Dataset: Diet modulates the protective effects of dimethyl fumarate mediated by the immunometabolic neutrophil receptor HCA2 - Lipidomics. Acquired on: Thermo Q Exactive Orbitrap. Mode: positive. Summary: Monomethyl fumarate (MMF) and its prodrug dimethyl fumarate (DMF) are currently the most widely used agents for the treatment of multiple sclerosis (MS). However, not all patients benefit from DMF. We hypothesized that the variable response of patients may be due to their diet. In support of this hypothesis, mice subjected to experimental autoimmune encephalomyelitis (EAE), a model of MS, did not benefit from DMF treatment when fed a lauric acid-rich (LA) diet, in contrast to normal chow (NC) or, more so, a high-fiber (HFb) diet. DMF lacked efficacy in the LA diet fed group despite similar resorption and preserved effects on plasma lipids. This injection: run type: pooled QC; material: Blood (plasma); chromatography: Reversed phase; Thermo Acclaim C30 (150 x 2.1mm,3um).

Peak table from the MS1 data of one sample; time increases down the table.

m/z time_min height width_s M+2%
709.8691 36.74 1.4e5 8 -
555.8895 36.74 1.3e5 121 -
523.8988 36.74 1.3e5 11 -
750.8703 36.74 1.3e5 10 -
569.9048 36.74 1.2e5 21 -
362.9248 36.74 1.2e5 9 -
804.8394 36.74 1.1e5 8 -
1294.7723 36.74 1.1e5 10 -
948.8724 36.74 1.1e5 10 -
1016.8611 36.74 1.1e5 9 -
1084.8495 36.74 1.1e5 10 -
893.8555 36.74 1.0e5 9 -
376.9405 36.74 9.8e4 9 -
744.9082 36.74 9.5e4 9 -
812.8957 36.74 8.8e4 10 -
1152.8354 36.74 8.6e4 11 -
1030.8192 36.74 8.5e4 11 -
411.0934 36.79 2.8e5 11 -
331.0444 36.79 1.9e5 7 -
485.1126 36.79 1.5e5 12 -
337.0742 36.79 1.4e5 9 -
353.0260 36.79 1.3e5 6 -
371.1008 36.79 1.1e5 14 -
554.9056 36.79 9.6e4 14 -
622.8935 36.79 9.3e4 16 -
299.0615 36.79 8.6e4 11 -
608.8773 36.86 1.3e5 15 -
540.8899 36.86 1.2e5 14 -
